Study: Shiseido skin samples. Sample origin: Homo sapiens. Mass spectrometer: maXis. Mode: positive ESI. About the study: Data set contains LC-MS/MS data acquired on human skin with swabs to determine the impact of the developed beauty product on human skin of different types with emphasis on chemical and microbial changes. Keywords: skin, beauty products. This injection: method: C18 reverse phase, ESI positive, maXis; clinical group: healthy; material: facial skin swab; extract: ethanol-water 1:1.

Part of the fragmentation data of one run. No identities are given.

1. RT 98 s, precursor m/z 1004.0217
| m/z | rel. int. |
|---|---|
| 444.9721 | 11 |
| 471.9151 | 6 |
| 567.7648 | 8 |
| 789.9912 | 6 |
| 810.3561 | 12 |
| 878.9681 | 6 |
| 901.9872 | 5 |
| 906.6358 | 8 |
| 911.8392 | 4 |
| 943.9937 | 100 |
| 944.1461 | 8 |
| 944.9933 | 30 |
| 945.9807 | 7 |
| 950.3211 | 3 |

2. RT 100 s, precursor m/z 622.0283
| m/z | rel. int. |
|---|---|
| 232.9187 | 7 |
| 252.9343 | 8 |
| 265.9523 | 8 |
| 269.9430 | 13 |
| 289.9391 | 10 |
| 310.9348 | 6 |
| 322.8937 | 7 |
| 329.9546 | 10 |
| 331.9584 | 7 |
| 333.9538 | 11 |
| 411.9825 | 10 |
| 413.9763 | 6 |
| 475.9952 | 26 |
| 540.0135 | 9 |
| 540.9964 | 6 |
| 542.8618 | 9 |
| 575.2055 | 8 |
| 622.0278 | 100 |

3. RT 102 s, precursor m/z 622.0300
| m/z | rel. int. |
|---|---|
| 203.9573 | 12 |
| 265.9458 | 12 |
| 271.9196 | 13 |
| 310.0108 | 7 |
| 337.1029 | 7 |
| 405.8146 | 10 |
| 415.9588 | 8 |
| 419.8787 | 9 |
| 429.8731 | 10 |
| 435.9828 | 8 |
| 452.9306 | 7 |
| 455.9797 | 7 |
| 476.0071 | 9 |
| 506.4585 | 10 |
| 515.7702 | 11 |
| 539.9929 | 19 |
| 585.8508 | 8 |
| 622.0302 | 100 |

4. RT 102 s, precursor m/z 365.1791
| m/z | rel. int. |
|---|---|
| 139.0496 | 5 |
| 231.1960 | 8 |
| 232.1295 | 9 |
| 259.0860 | 5 |
| 331.9379 | 3 |
| 347.3167 | 8 |
| 363.0966 | 6 |
| 363.1657 | 4 |
| 363.2462 | 3 |
| 365.1796 | 100 |

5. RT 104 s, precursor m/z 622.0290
| m/z | rel. int. |
|---|---|
| 202.9740 | 5 |
| 217.9911 | 8 |
| 285.9591 | 6 |
| 289.9448 | 5 |
| 310.9311 | 6 |
| 336.9638 | 7 |
| 351.9743 | 8 |
| 393.9702 | 8 |
| 468.3328 | 7 |
| 477.0421 | 8 |
| 513.9609 | 3 |
| 517.3101 | 9 |
| 527.9218 | 4 |
| 528.9501 | 5 |
| 539.9910 | 8 |
| 571.0887 | 6 |
| 619.9282 | 8 |
| 622.0291 | 100 |

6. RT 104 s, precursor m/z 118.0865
| m/z | rel. int. |
|---|---|
| 117.3653 | 3 |
| 118.0309 | 19 |
| 118.0864 | 100 |

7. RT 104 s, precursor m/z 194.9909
| m/z | rel. int. |
|---|---|
| 125.9816 | 3 |
| 152.0581 | 21 |
| 158.9711 | 10 |
| 176.9824 | 73 |
| 177.0228 | 17 |
| 189.9714 | 9 |
| 194.9931 | 100 |

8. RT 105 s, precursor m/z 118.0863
| m/z | rel. int. |
|---|---|
| 118.0706 | 17 |
| 118.0885 | 100 |
| 118.3438 | 4 |

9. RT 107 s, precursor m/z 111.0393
| m/z | rel. int. |
|---|---|
| 81.5218 | 15 |
| 90.5246 | 4 |
| 98.5131 | 65 |
| 99.5331 | 100 |

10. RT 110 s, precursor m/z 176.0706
| m/z | rel. int. |
|---|---|
| 114.0383 | 8 |
| 119.0365 | 13 |
| 120.9497 | 9 |
| 124.9990 | 14 |
| 141.0467 | 18 |
| 154.0580 | 35 |
| 156.9638 | 11 |
| 158.9679 | 8 |
| 159.9576 | 5 |
| 160.0855 | 8 |
| 176.0694 | 100 |

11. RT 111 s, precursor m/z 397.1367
| m/z | rel. int. |
|---|---|
| 157.0876 | 3 |
| 219.0470 | 5 |
| 233.0651 | 3 |
| 244.9924 | 2 |
| 263.0817 | 23 |
| 268.0867 | 2 |
| 292.9066 | 3 |
| 307.1036 | 13 |
| 309.1046 | 3 |
| 323.0854 | 4 |
| 351.1348 | 100 |
| 352.1326 | 19 |
| 353.1286 | 3 |
| 367.3800 | 3 |
| 374.8906 | 3 |
| 395.0015 | 3 |
| 395.1896 | 3 |

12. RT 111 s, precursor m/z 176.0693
| m/z | rel. int. |
|---|---|
| 116.9770 | 4 |
| 120.9544 | 10 |
| 124.9724 | 9 |
| 125.0000 | 7 |
| 141.0519 | 10 |
| 141.9557 | 5 |
| 154.0592 | 30 |
| 156.9872 | 6 |
| 158.0171 | 8 |
| 159.9727 | 13 |
| 176.0703 | 100 |

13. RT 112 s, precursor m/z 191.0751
| m/z | rel. int. |
|---|---|
| 136.9375 | 9 |
| 137.0076 | 15 |
| 146.0964 | 2 |
| 169.0639 | 16 |
| 173.0134 | 15 |
| 175.0035 | 9 |
| 191.0730 | 100 |

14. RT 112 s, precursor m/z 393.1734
| m/z | rel. int. |
|---|---|
| 117.0882 | 14 |
| 167.0456 | 23 |
| 195.0758 | 16 |
| 303.0800 | 17 |
| 303.1314 | 12 |
| 304.1019 | 17 |
| 328.2324 | 18 |
| 330.8482 | 14 |
| 342.9120 | 15 |
| 343.4074 | 15 |
| 347.1759 | 12 |
| 360.2472 | 14 |
| 361.1414 | 52 |
| 370.8839 | 24 |
| 377.1248 | 11 |
| 388.8781 | 7 |
| 391.1071 | 7 |
| 393.1732 | 100 |

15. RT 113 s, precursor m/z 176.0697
| m/z | rel. int. |
|---|---|
| 84.9598 | 6 |
| 110.0340 | 15 |
| 127.0064 | 8 |
| 138.9638 | 5 |
| 141.0142 | 6 |
| 141.0535 | 5 |
| 145.0130 | 3 |
| 154.0583 | 11 |
| 156.0605 | 9 |
| 156.9615 | 6 |
| 157.9607 | 4 |
| 158.0027 | 5 |
| 164.9836 | 5 |
| 176.0696 | 100 |

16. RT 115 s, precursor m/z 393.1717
| m/z | rel. int. |
|---|---|
| 149.0202 | 10 |
| 298.8920 | 6 |
| 309.1482 | 7 |
| 336.8614 | 9 |
| 347.0515 | 10 |
| 354.8555 | 5 |
| 361.1452 | 13 |
| 361.9232 | 10 |
| 372.8998 | 9 |
| 375.0272 | 6 |
| 384.9721 | 13 |
| 393.1727 | 100 |

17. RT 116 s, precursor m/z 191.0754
| m/z | rel. int. |
|---|---|
| 109.0945 | 32 |
| 149.0318 | 32 |
| 154.9557 | 22 |
| 160.0558 | 100 |
| 162.0116 | 20 |
| 172.9743 | 25 |
| 174.9747 | 19 |
| 191.0769 | 86 |

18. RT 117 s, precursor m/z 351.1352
| m/z | rel. int. |
|---|---|
| 163.0312 | 10 |
| 199.0288 | 7 |
| 209.0803 | 7 |
| 234.9543 | 11 |
| 237.0710 | 6 |
| 239.1246 | 11 |
| 251.0800 | 8 |
| 263.0726 | 10 |
| 296.0402 | 10 |
| 297.8587 | 12 |
| 311.2080 | 9 |
| 325.0010 | 9 |
| 331.8702 | 9 |
| 333.3034 | 6 |
| 333.9047 | 9 |
| 335.0576 | 8 |
| 349.1459 | 12 |
| 351.1358 | 100 |

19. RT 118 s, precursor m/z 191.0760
| m/z | rel. int. |
|---|---|
| 103.1071 | 27 |
| 125.9870 | 19 |
| 147.0492 | 17 |
| 154.0578 | 34 |
| 160.0553 | 30 |
| 167.0393 | 27 |
| 167.9473 | 17 |
| 169.0630 | 29 |
| 174.9709 | 37 |
| 182.0678 | 11 |
| 191.0748 | 100 |

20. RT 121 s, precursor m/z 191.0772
| m/z | rel. int. |
|---|---|
| 118.0876 | 22 |
| 125.9861 | 19 |
| 136.9401 | 14 |
| 144.1006 | 100 |
| 145.1029 | 24 |
| 153.9526 | 15 |
| 172.0997 | 14 |
| 191.0744 | 17 |

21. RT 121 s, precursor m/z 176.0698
| m/z | rel. int. |
|---|---|
| 112.9934 | 1 |
| 116.9846 | 1 |
| 119.0343 | 1 |
| 123.0398 | 1 |
| 132.0456 | 8 |
| 138.9681 | 1 |
| 141.0489 | 2 |
| 145.0287 | 1 |
| 145.0537 | 1 |
| 153.0590 | 1 |
| 154.0577 | 24 |
| 154.1616 | 1 |
| 155.0602 | 1 |
| 156.9693 | 1 |
| 158.0072 | 1 |
| 163.0272 | 2 |
| 167.0643 | 1 |
| 176.0699 | 100 |

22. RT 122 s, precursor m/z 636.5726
| m/z | rel. int. |
|---|---|
| 139.0416 | 6 |
| 154.0542 | 10 |
| 176.0692 | 100 |
| 177.0718 | 10 |
| 178.0667 | 7 |
| 233.0919 | 10 |
| 351.1324 | 8 |
| 358.4034 | 11 |
| 424.8271 | 10 |
| 429.7690 | 6 |
| 458.8248 | 7 |
| 458.9154 | 5 |
| 509.9035 | 9 |
| 510.8292 | 9 |
| 511.8329 | 9 |
| 546.7946 | 6 |
| 553.8008 | 12 |
| 581.8015 | 10 |

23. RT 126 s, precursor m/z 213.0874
| m/z | rel. int. |
|---|---|
| 114.0316 | 6 |
| 115.0888 | 6 |
| 139.0405 | 5 |
| 153.1057 | 4 |
| 160.0543 | 23 |
| 167.0620 | 6 |
| 169.0592 | 5 |
| 182.0610 | 11 |
| 187.0078 | 7 |
| 187.0394 | 4 |
| 189.0319 | 5 |
| 189.0560 | 6 |
| 191.0720 | 5 |
| 191.0828 | 5 |
| 193.0382 | 4 |
| 194.9898 | 4 |
| 195.9414 | 4 |
| 213.0896 | 100 |

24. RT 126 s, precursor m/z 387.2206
| m/z | rel. int. |
|---|---|
| 97.0296 | 13 |
| 101.0587 | 32 |
| 116.0685 | 13 |
| 173.9913 | 10 |
| 175.0282 | 9 |
| 189.0622 | 15 |
| 206.0951 | 10 |
| 207.1249 | 11 |
| 209.1323 | 14 |
| 237.1289 | 11 |
| 263.0930 | 10 |
| 314.8364 | 14 |
| 351.1355 | 40 |
| 360.2551 | 11 |
| 364.8604 | 9 |
| 370.8784 | 11 |
| 381.1400 | 10 |
| 387.2205 | 100 |

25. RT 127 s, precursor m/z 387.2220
| m/z | rel. int. |
|---|---|
| 89.0642 | 14 |
| 101.0890 | 13 |
| 119.0695 | 17 |
| 133.0847 | 12 |
| 145.0864 | 23 |
| 238.8644 | 14 |
| 245.8681 | 15 |
| 279.8364 | 18 |
| 287.9538 | 12 |
| 292.8971 | 13 |
| 296.8388 | 20 |
| 333.1233 | 15 |
| 334.8616 | 13 |
| 335.8785 | 16 |
| 351.1316 | 34 |
| 351.8737 | 13 |
| 352.1305 | 15 |
| 387.2168 | 100 |

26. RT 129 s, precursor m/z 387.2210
| m/z | rel. int. |
|---|---|
| 101.0561 | 34 |
| 145.0960 | 76 |
| 151.0958 | 100 |
| 171.1210 | 41 |
| 177.0318 | 33 |
| 181.1138 | 42 |
| 195.1245 | 38 |
| 207.1237 | 53 |
| 213.0874 | 29 |
| 225.1325 | 32 |
| 263.1501 | 95 |
| 269.1599 | 31 |
| 282.8825 | 38 |
| 295.1764 | 43 |
| 303.1531 | 32 |
| 325.1769 | 29 |
| 359.0337 | 29 |
| 368.8680 | 68 |

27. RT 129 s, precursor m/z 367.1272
| m/z | rel. int. |
|---|---|
| 124.0778 | 12 |
| 175.1525 | 18 |
| 187.0254 | 15 |
| 233.0372 | 16 |
| 252.0823 | 10 |
| 268.1340 | 12 |
| 277.1048 | 11 |
| 296.8622 | 14 |
| 321.1201 | 100 |
| 322.1281 | 34 |
| 327.8807 | 13 |
| 332.9557 | 12 |
| 338.9062 | 12 |
| 349.2299 | 13 |
| 351.2288 | 14 |
| 364.1366 | 11 |
| 365.1351 | 33 |
| 365.1814 | 19 |

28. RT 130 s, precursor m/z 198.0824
| m/z | rel. int. |
|---|---|
| 123.0365 | 2 |
| 132.0433 | 5 |
| 137.0114 | 2 |
| 141.0481 | 1 |
| 145.0550 | 3 |
| 146.0281 | 1 |
| 154.0587 | 10 |
| 155.0587 | 2 |
| 163.0228 | 1 |
| 167.0673 | 2 |
| 174.9821 | 1 |
| 175.0502 | 1 |
| 176.0729 | 11 |
| 179.0241 | 1 |
| 189.0390 | 1 |
| 190.0423 | 1 |
| 192.9793 | 2 |
| 198.0838 | 100 |

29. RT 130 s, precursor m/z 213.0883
| m/z | rel. int. |
|---|---|
| 110.0724 | 7 |
| 124.9763 | 9 |
| 132.0481 | 9 |
| 145.0534 | 9 |
| 145.9469 | 6 |
| 147.0461 | 10 |
| 154.0584 | 9 |
| 160.0559 | 63 |
| 172.8984 | 4 |
| 176.9309 | 6 |
| 182.0714 | 21 |
| 183.0653 | 9 |
| 190.9498 | 6 |
| 190.9698 | 3 |
| 191.0764 | 3 |
| 191.7705 | 2 |
| 201.0392 | 4 |
| 213.0877 | 100 |

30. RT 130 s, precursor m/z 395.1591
| m/z | rel. int. |
|---|---|
| 100.9908 | 11 |
| 159.1143 | 9 |
| 201.1162 | 9 |
| 217.0386 | 9 |
| 219.0593 | 12 |
| 236.8627 | 7 |
| 263.0727 | 10 |
| 271.9271 | 10 |
| 307.1163 | 6 |
| 336.0640 | 7 |
| 338.1052 | 8 |
| 345.7475 | 10 |
| 351.1293 | 15 |
| 352.1331 | 8 |
| 352.1883 | 8 |
| 393.1707 | 28 |
| 393.2827 | 9 |
| 395.1586 | 100 |

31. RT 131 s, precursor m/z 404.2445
| m/z | rel. int. |
|---|---|
| 85.0286 | 5 |
| 99.0502 | 27 |
| 111.0487 | 32 |
| 119.0672 | 26 |
| 250.0647 | 22 |
| 305.1548 | 18 |
| 308.0070 | 33 |
| 314.8546 | 17 |
| 316.8520 | 23 |
| 366.9556 | 13 |
| 387.2269 | 100 |
| 388.2242 | 7 |
| 402.1508 | 5 |
| 404.2458 | 15 |

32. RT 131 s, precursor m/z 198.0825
| m/z | rel. int. |
|---|---|
| 126.0437 | 1 |
| 139.0500 | 2 |
| 145.0519 | 4 |
| 154.0563 | 4 |
| 174.9554 | 1 |
| 174.9730 | 1 |
| 175.0260 | 3 |
| 176.0221 | 1 |
| 176.0698 | 15 |
| 177.1984 | 1 |
| 181.0365 | 2 |
| 189.0427 | 3 |
| 192.9835 | 1 |
| 193.0374 | 1 |
| 198.0831 | 100 |

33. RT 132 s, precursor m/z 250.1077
| m/z | rel. int. |
|---|---|
| 173.9371 | 61 |
| 177.8959 | 58 |
| 197.0734 | 52 |
| 197.1859 | 13 |
| 205.0802 | 47 |
| 228.0903 | 64 |
| 233.0832 | 28 |
| 234.9502 | 42 |
| 237.0720 | 36 |
| 250.1044 | 100 |

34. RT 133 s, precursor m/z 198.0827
| m/z | rel. int. |
|---|---|
| 100.9932 | 2 |
| 132.0441 | 4 |
| 141.0492 | 1 |
| 145.0155 | 1 |
| 145.0516 | 5 |
| 153.0492 | 1 |
| 154.0549 | 7 |
| 163.0293 | 1 |
| 164.0351 | 1 |
| 175.0263 | 1 |
| 176.0708 | 18 |
| 176.9781 | 1 |
| 177.0695 | 1 |
| 179.0679 | 2 |
| 181.0418 | 1 |
| 189.0416 | 1 |
| 193.0344 | 1 |
| 198.0831 | 100 |

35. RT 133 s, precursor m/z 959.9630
| m/z | rel. int. |
|---|---|
| 289.1057 | 11 |
| 363.9101 | 9 |
| 403.0072 | 17 |
| 501.1774 | 21 |
| 534.9153 | 11 |
| 535.1744 | 12 |
| 542.9136 | 9 |
| 557.7036 | 17 |
| 621.7246 | 10 |
| 627.8631 | 11 |
| 648.3594 | 11 |
| 782.1713 | 12 |
| 825.9616 | 8 |
| 841.8624 | 13 |
| 870.8267 | 11 |
| 890.9650 | 12 |
| 958.1790 | 10 |
| 959.9656 | 100 |

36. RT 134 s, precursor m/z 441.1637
| m/z | rel. int. |
|---|---|
| 172.9987 | 2 |
| 189.0410 | 6 |
| 219.0518 | 4 |
| 219.0714 | 2 |
| 245.0656 | 2 |
| 263.0790 | 10 |
| 282.0939 | 2 |
| 307.1118 | 5 |
| 308.1118 | 3 |
| 346.0271 | 2 |
| 351.1327 | 11 |
| 364.1191 | 2 |
| 395.1574 | 100 |
| 396.1641 | 20 |
| 396.3329 | 2 |

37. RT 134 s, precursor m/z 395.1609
| m/z | rel. int. |
|---|---|
| 193.1205 | 8 |
| 201.0121 | 9 |
| 228.9676 | 8 |
| 233.0751 | 5 |
| 237.0450 | 5 |
| 237.0583 | 6 |
| 263.0779 | 13 |
| 276.1899 | 4 |
| 307.0977 | 4 |
| 329.8414 | 5 |
| 330.3820 | 8 |
| 335.9499 | 7 |
| 350.2613 | 7 |
| 351.1315 | 15 |
| 355.0689 | 6 |
| 376.9554 | 9 |
| 393.1824 | 15 |
| 395.1613 | 100 |

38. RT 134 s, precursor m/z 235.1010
| m/z | rel. int. |
|---|---|
| 101.0556 | 4 |
| 103.0484 | 3 |
| 160.0565 | 21 |
| 163.0287 | 4 |
| 177.0220 | 4 |
| 182.0683 | 11 |
| 184.9422 | 3 |
| 191.0874 | 7 |
| 193.0340 | 5 |
| 198.9277 | 9 |
| 200.9049 | 3 |
| 205.0040 | 2 |
| 207.0458 | 5 |
| 211.0442 | 3 |
| 216.0660 | 6 |
| 216.9349 | 8 |
| 219.0532 | 4 |
| 235.1031 | 100 |

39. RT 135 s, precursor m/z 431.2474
| m/z | rel. int. |
|---|---|
| 89.0624 | 21 |
| 103.0756 | 9 |
| 119.0681 | 11 |
| 133.0858 | 25 |
| 136.0790 | 11 |
| 151.0959 | 20 |
| 190.0491 | 9 |
| 270.1675 | 9 |
| 300.9865 | 9 |
| 305.1527 | 13 |
| 325.0190 | 11 |
| 343.1998 | 9 |
| 351.1395 | 14 |
| 357.2116 | 12 |
| 365.1767 | 11 |
| 387.0437 | 10 |
| 395.1649 | 31 |
| 431.2469 | 100 |

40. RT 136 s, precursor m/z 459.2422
| m/z | rel. int. |
|---|---|
| 107.0601 | 7 |
| 113.0610 | 9 |
| 127.0433 | 8 |
| 135.0517 | 8 |
| 153.0556 | 19 |
| 171.0634 | 14 |
| 177.1122 | 9 |
| 195.1242 | 8 |
| 197.0772 | 11 |
| 215.0905 | 27 |
| 215.1162 | 10 |
| 241.1071 | 15 |
| 259.1175 | 100 |
| 260.1231 | 18 |
| 277.1282 | 13 |
| 303.1444 | 60 |
| 321.1512 | 9 |
| 427.2155 | 19 |

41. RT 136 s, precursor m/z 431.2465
| m/z | rel. int. |
|---|---|
| 90.0659 | 6 |
| 101.0595 | 13 |
| 119.0672 | 8 |
| 133.0859 | 17 |
| 145.0854 | 10 |
| 175.0990 | 7 |
| 189.1142 | 8 |
| 207.1210 | 13 |
| 225.1358 | 10 |
| 237.1271 | 6 |
| 251.1487 | 8 |
| 263.1526 | 7 |
| 321.8944 | 7 |
| 325.1850 | 6 |
| 333.8526 | 7 |
| 386.8841 | 6 |
| 395.1531 | 6 |
| 431.2487 | 100 |

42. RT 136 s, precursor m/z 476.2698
| m/z | rel. int. |
|---|---|
| 133.0838 | 37 |
| 153.0507 | 54 |
| 185.0809 | 26 |
| 195.1305 | 38 |
| 215.0925 | 70 |
| 215.1289 | 29 |
| 217.0893 | 28 |
| 229.1049 | 39 |
| 234.0930 | 30 |
| 235.1003 | 46 |
| 241.1037 | 26 |
| 249.1036 | 44 |
| 259.1175 | 100 |
| 260.1157 | 24 |
| 281.1004 | 37 |
| 303.1411 | 38 |
| 391.1943 | 41 |
| 427.2271 | 75 |

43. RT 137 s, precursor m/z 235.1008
| m/z | rel. int. |
|---|---|
| 126.1321 | 1 |
| 134.0478 | 4 |
| 145.0541 | 4 |
| 159.0593 | 4 |
| 160.0586 | 17 |
| 176.0298 | 2 |
| 182.0688 | 22 |
| 182.1272 | 1 |
| 184.0642 | 6 |
| 186.9915 | 3 |
| 189.0159 | 3 |
| 195.0565 | 3 |
| 198.9848 | 3 |
| 204.0849 | 4 |
| 213.0835 | 1 |
| 229.9821 | 3 |
| 233.0647 | 4 |
| 235.1008 | 100 |

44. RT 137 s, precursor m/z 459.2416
| m/z | rel. int. |
|---|---|
| 97.0292 | 14 |
| 131.0723 | 11 |
| 141.0542 | 13 |
| 153.0523 | 34 |
| 154.0573 | 11 |
| 171.0632 | 18 |
| 173.0748 | 13 |
| 175.0918 | 14 |
| 177.1128 | 12 |
| 195.1232 | 14 |
| 197.0854 | 12 |
| 215.0912 | 24 |
| 259.1173 | 96 |
| 260.1194 | 23 |
| 303.1420 | 100 |
| 304.1723 | 11 |
| 391.2048 | 15 |
| 427.2195 | 28 |

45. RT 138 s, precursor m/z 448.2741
| m/z | rel. int. |
|---|---|
| 133.0840 | 15 |
| 134.9851 | 5 |
| 163.0969 | 4 |
| 175.0940 | 6 |
| 177.1183 | 7 |
| 189.1106 | 9 |
| 251.1487 | 10 |
| 290.8476 | 5 |
| 293.8864 | 7 |
| 379.1926 | 28 |
| 380.1992 | 6 |
| 392.9121 | 4 |
| 401.1744 | 15 |
| 412.9583 | 4 |
| 431.1951 | 5 |
| 431.2498 | 100 |
| 432.2497 | 21 |
| 433.2637 | 4 |

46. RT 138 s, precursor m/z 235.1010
| m/z | rel. int. |
|---|---|
| 102.0943 | 2 |
| 119.0017 | 5 |
| 119.0397 | 1 |
| 145.0566 | 5 |
| 154.0553 | 2 |
| 160.0563 | 25 |
| 162.0592 | 4 |
| 167.0641 | 8 |
| 177.0881 | 2 |
| 182.0698 | 55 |
| 183.0793 | 5 |
| 188.9274 | 4 |
| 189.0806 | 2 |
| 204.0825 | 8 |
| 215.0834 | 4 |
| 219.0493 | 7 |
| 223.0629 | 6 |
| 235.1006 | 100 |

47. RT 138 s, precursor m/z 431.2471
| m/z | rel. int. |
|---|---|
| 83.0488 | 10 |
| 89.0588 | 26 |
| 101.0600 | 11 |
| 133.0860 | 33 |
| 145.0840 | 17 |
| 163.0970 | 18 |
| 195.1269 | 9 |
| 207.1232 | 24 |
| 225.1297 | 10 |
| 227.1781 | 8 |
| 263.1454 | 9 |
| 294.8598 | 10 |
| 296.1812 | 7 |
| 302.1318 | 8 |
| 313.1924 | 7 |
| 360.2536 | 8 |
| 387.2302 | 7 |
| 431.2520 | 100 |

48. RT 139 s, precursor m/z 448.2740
| m/z | rel. int. |
|---|---|
| 85.0688 | 6 |
| 145.0836 | 10 |
| 193.0468 | 12 |
| 207.1201 | 7 |
| 220.1023 | 9 |
| 271.9182 | 8 |
| 292.9371 | 10 |
| 299.0912 | 10 |
| 326.9191 | 8 |
| 350.9236 | 5 |
| 355.0598 | 8 |
| 393.9175 | 7 |
| 397.2202 | 6 |
| 430.5164 | 6 |
| 431.2523 | 100 |
| 432.1779 | 6 |
| 432.2558 | 13 |
| 448.2788 | 5 |

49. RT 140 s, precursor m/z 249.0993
| m/z | rel. int. |
|---|---|
| 107.0509 | 9 |
| 119.0018 | 8 |
| 141.0484 | 14 |
| 142.0439 | 9 |
| 146.9719 | 9 |
| 147.0548 | 14 |
| 153.0548 | 9 |
| 175.0626 | 15 |
| 181.0424 | 8 |
| 186.9228 | 9 |
| 212.9197 | 8 |
| 227.0879 | 13 |
| 227.9568 | 12 |
| 229.9771 | 10 |
| 233.0824 | 14 |
| 239.9328 | 10 |
| 242.1827 | 9 |
| 249.1012 | 100 |

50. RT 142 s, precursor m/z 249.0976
| m/z | rel. int. |
|---|---|
| 98.9855 | 6 |
| 125.0325 | 7 |
| 154.0559 | 6 |
| 157.0812 | 5 |
| 167.0435 | 9 |
| 169.0862 | 8 |
| 170.0600 | 7 |
| 172.0680 | 6 |
| 176.0481 | 8 |
| 189.0418 | 6 |
| 189.1006 | 8 |
| 190.1979 | 7 |
| 191.0753 | 6 |
| 203.0781 | 8 |
| 207.0535 | 10 |
| 229.9949 | 7 |
| 232.9137 | 6 |
| 249.0990 | 100 |

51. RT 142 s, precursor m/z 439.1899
| m/z | rel. int. |
|---|---|
| 172.0583 | 6 |
| 174.0360 | 7 |
| 194.9041 | 5 |
| 207.8976 | 4 |
| 249.0958 | 8 |
| 263.0748 | 5 |
| 271.1079 | 7 |
| 281.0840 | 6 |
| 284.0842 | 6 |
| 307.1042 | 6 |
| 333.1457 | 6 |
| 352.1384 | 5 |
| 392.1118 | 10 |
| 395.1619 | 11 |
| 413.8862 | 9 |
| 436.8514 | 5 |
| 437.1967 | 30 |
| 439.1928 | 100 |

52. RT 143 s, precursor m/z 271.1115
| m/z | rel. int. |
|---|---|
| 147.0522 | 4 |
| 161.0160 | 2 |
| 166.0613 | 3 |
| 169.0742 | 3 |
| 171.1430 | 2 |
| 182.0679 | 4 |
| 190.0658 | 2 |
| 202.0647 | 3 |
| 205.1668 | 2 |
| 207.0551 | 10 |
| 219.0949 | 2 |
| 233.0710 | 2 |
| 234.9504 | 2 |
| 251.0843 | 5 |
| 251.1891 | 2 |
| 255.1001 | 4 |
| 269.0669 | 3 |
| 271.1136 | 100 |

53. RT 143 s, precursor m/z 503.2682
| m/z | rel. int. |
|---|---|
| 133.0875 | 18 |
| 153.0524 | 21 |
| 171.0635 | 16 |
| 173.0826 | 7 |
| 177.1162 | 11 |
| 185.0814 | 10 |
| 195.1239 | 15 |
| 197.0776 | 8 |
| 215.0920 | 21 |
| 229.1022 | 10 |
| 239.1463 | 13 |
| 241.1122 | 12 |
| 259.1198 | 100 |
| 273.1317 | 14 |
| 303.1459 | 69 |
| 304.1471 | 17 |
| 347.1714 | 16 |
| 471.2439 | 38 |

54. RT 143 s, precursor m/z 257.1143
| m/z | rel. int. |
|---|---|
| 102.0910 | 3 |
| 112.9864 | 2 |
| 126.0451 | 2 |
| 145.0285 | 2 |
| 174.0364 | 2 |
| 182.0704 | 10 |
| 204.0828 | 5 |
| 213.0869 | 5 |
| 215.0614 | 3 |
| 222.0388 | 2 |
| 223.0219 | 2 |
| 226.0946 | 3 |
| 228.0655 | 2 |
| 235.1020 | 11 |
| 236.0988 | 3 |
| 240.9395 | 3 |
| 241.0830 | 2 |
| 257.1154 | 100 |

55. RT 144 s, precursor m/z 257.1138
| m/z | rel. int. |
|---|---|
| 111.0855 | 2 |
| 118.0439 | 3 |
| 126.0418 | 2 |
| 153.0517 | 3 |
| 158.1189 | 3 |
| 160.0573 | 10 |
| 167.0663 | 7 |
| 176.0713 | 3 |
| 182.0701 | 17 |
| 189.0418 | 4 |
| 189.0775 | 6 |
| 204.0835 | 13 |
| 219.0568 | 3 |
| 226.0977 | 2 |
| 228.0915 | 3 |
| 236.1040 | 2 |
| 255.1185 | 3 |
| 257.1148 | 100 |

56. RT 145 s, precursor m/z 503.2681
| m/z | rel. int. |
|---|---|
| 133.0882 | 7 |
| 153.0564 | 19 |
| 171.0635 | 17 |
| 195.1219 | 14 |
| 197.0816 | 11 |
| 215.0904 | 30 |
| 241.1079 | 24 |
| 259.1160 | 52 |
| 260.1239 | 5 |
| 261.1619 | 6 |
| 285.1405 | 6 |
| 303.1446 | 100 |
| 304.1496 | 13 |
| 321.1591 | 7 |
| 347.1705 | 58 |
| 348.1708 | 10 |
| 377.0013 | 7 |
| 471.2410 | 18 |

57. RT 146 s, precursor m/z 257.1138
| m/z | rel. int. |
|---|---|
| 116.0717 | 5 |
| 141.0500 | 3 |
| 145.0494 | 3 |
| 154.0574 | 5 |
| 160.0553 | 11 |
| 167.0636 | 5 |
| 167.1725 | 2 |
| 169.0613 | 3 |
| 182.0706 | 15 |
| 189.0775 | 4 |
| 190.0770 | 2 |
| 204.0836 | 21 |
| 212.9340 | 3 |
| 213.0842 | 7 |
| 219.0580 | 3 |
| 220.2085 | 3 |
| 235.1031 | 5 |
| 257.1153 | 100 |

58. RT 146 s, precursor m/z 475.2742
| m/z | rel. int. |
|---|---|
| 82.0364 | 6 |
| 101.0589 | 11 |
| 123.0400 | 5 |
| 133.0835 | 12 |
| 145.0856 | 12 |
| 175.1088 | 5 |
| 189.1106 | 5 |
| 207.1233 | 12 |
| 219.1216 | 5 |
| 233.1342 | 6 |
| 251.1511 | 14 |
| 269.1586 | 19 |
| 325.1823 | 5 |
| 357.2182 | 5 |
| 376.1237 | 6 |
| 430.8988 | 6 |
| 438.3535 | 5 |
| 475.2726 | 100 |

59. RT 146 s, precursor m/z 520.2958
| m/z | rel. int. |
|---|---|
| 109.0283 | 37 |
| 135.0435 | 12 |
| 141.0569 | 14 |
| 195.1242 | 13 |
| 197.0859 | 28 |
| 215.0940 | 14 |
| 241.1080 | 20 |
| 259.1194 | 39 |
| 260.1119 | 13 |
| 285.1337 | 16 |
| 303.1449 | 69 |
| 305.1550 | 14 |
| 318.1447 | 16 |
| 347.1678 | 48 |
| 471.2456 | 100 |
| 472.2443 | 23 |
| 503.2823 | 12 |
| 507.5019 | 18 |

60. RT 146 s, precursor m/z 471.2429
| m/z | rel. int. |
|---|---|
| 109.0256 | 13 |
| 133.0844 | 19 |
| 153.0605 | 20 |
| 232.0653 | 13 |
| 237.0429 | 13 |
| 282.1732 | 13 |
| 303.1526 | 15 |
| 305.1018 | 14 |
| 313.2014 | 13 |
| 339.2165 | 12 |
| 347.1665 | 18 |
| 368.9077 | 18 |
| 376.0828 | 14 |
| 416.6865 | 12 |
| 430.1339 | 24 |
| 468.2459 | 64 |
| 469.1806 | 21 |
| 469.2530 | 100 |
